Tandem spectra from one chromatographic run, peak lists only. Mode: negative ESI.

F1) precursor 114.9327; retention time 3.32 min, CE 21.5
```text
68.994:13
71.049:2
97.930:11
99.924:86
114.933:100
```

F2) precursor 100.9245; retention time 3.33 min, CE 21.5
```text
99.924:34
100.902:1
100.925:29
100.932:100
100.965:1
```

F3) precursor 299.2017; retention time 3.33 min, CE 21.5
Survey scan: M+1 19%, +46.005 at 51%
```text
299.202:100
299.258:4
```

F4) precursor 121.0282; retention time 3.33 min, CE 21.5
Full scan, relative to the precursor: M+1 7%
```text
50.279:2
70.662:9
75.210:1
94.028:2
121.028:100
```

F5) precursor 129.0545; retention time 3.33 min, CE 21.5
```text
85.028:100
89.890:38
99.924:74
129.055:76
```

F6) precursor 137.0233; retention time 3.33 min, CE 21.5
```text
61.903:12
93.028:14
93.033:100
137.023:98
```

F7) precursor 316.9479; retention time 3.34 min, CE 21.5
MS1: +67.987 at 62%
```text
53.051:25
70.464:100
70.468:96
85.349:23
96.287:27
118.498:23
196.923:36
306.888:39
```

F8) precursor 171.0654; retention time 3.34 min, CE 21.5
```text
53.022:9
74.044:9
109.065:15
127.075:100
127.112:15
148.100:11
167.009:11
171.065:36
```

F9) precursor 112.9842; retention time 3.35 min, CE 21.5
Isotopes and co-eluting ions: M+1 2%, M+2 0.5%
```text
68.994:100
112.984:9
```

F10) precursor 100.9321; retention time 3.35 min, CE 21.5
```text
99.924:28
100.901:1
100.925:25
100.932:100
100.967:1
```

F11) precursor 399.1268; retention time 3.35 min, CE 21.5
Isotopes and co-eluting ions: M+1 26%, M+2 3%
```text
70.916:1
100.933:1
115.919:2
381.116:2
399.127:100
```

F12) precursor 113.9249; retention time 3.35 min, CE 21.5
```text
68.994:28
69.998:22
85.042:1
97.930:11
102.111:1
113.925:100
```

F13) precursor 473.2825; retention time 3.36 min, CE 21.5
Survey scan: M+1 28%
```text
52.588:6
70.209:3
441.092:1
457.254:1
473.282:100
```

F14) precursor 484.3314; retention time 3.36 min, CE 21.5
```text
158.974:4
196.037:10
287.286:100
288.293:16
484.331:94
```

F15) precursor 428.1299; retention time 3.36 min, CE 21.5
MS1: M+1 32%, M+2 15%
```text
70.026:13
70.030:24
82.928:3
93.915:3
99.924:9
115.919:27
116.927:16
187.911:4
245.299:3
283.057:4
382.125:9
384.141:17
398.118:5
399.126:4
402.150:100
428.129:76
```

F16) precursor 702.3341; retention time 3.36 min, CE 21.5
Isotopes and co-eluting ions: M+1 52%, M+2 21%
```text
53.040:3
78.039:4
268.117:4
337.920:5
656.335:30
658.344:100
695.013:4
702.332:62
```

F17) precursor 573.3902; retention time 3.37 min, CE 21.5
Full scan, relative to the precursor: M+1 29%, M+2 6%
```text
57.042:6
224.069:3
288.293:32
513.369:100
```

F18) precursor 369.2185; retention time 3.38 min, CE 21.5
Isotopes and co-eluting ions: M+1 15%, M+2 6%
```text
201.221:31
233.166:71
295.180:100
312.047:38
333.697:38
```

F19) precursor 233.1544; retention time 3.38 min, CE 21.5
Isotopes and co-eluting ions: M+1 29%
```text
83.049:2
188.942:1
225.055:1
233.154:100
```

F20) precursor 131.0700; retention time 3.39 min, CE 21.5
```text
84.880:4
85.064:10
87.044:29
98.937:7
99.924:43
113.925:100
131.070:21
```

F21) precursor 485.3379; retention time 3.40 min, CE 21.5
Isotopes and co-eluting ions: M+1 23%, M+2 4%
```text
53.928:6
196.037:9
214.048:2
288.293:100
485.338:100
```

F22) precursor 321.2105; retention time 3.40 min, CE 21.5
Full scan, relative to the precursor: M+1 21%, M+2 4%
```text
70.495:2
321.210:100
```

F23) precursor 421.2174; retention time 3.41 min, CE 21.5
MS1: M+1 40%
```text
199.998:1
301.160:2
421.217:100
```

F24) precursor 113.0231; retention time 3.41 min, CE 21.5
```text
68.994:100
69.269:3
```

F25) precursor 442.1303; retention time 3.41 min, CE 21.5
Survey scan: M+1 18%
```text
70.028:69
97.930:64
98.938:17
104.997:6
113.925:26
142.928:47
143.178:7
212.924:8
341.366:7
397.132:100
```

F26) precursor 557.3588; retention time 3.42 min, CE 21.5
```text
61.930:6
83.968:3
92.100:3
99.924:13
112.984:4
158.974:4
198.809:3
199.850:11
200.858:16
268.059:6
288.261:4
288.292:61
329.751:3
371.866:3
399.127:10
400.136:4
497.336:8
511.316:6
557.359:100
```

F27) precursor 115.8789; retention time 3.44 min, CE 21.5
```text
70.937:12
99.924:100
115.878:6
```

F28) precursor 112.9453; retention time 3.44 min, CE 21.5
```text
68.994:100
69.036:3
```

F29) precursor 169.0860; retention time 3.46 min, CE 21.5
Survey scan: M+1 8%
```text
52.073:3
71.049:11
125.060:4
125.096:100
126.099:7
134.893:15
151.896:4
169.086:38
```

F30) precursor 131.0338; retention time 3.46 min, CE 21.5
```text
85.028:5
85.064:10
87.044:64
98.938:5
99.924:34
104.021:4
113.925:100
131.034:21
```

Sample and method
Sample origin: Solanum lycopersicum
Instrument: Thermo Q Exactive Plus Orbitrap
Treatment: hypoxia (48 h waterlogging)
Method: C30 reversed phase, negative mode
Strain: Moneymaker
Material: roots
Extract: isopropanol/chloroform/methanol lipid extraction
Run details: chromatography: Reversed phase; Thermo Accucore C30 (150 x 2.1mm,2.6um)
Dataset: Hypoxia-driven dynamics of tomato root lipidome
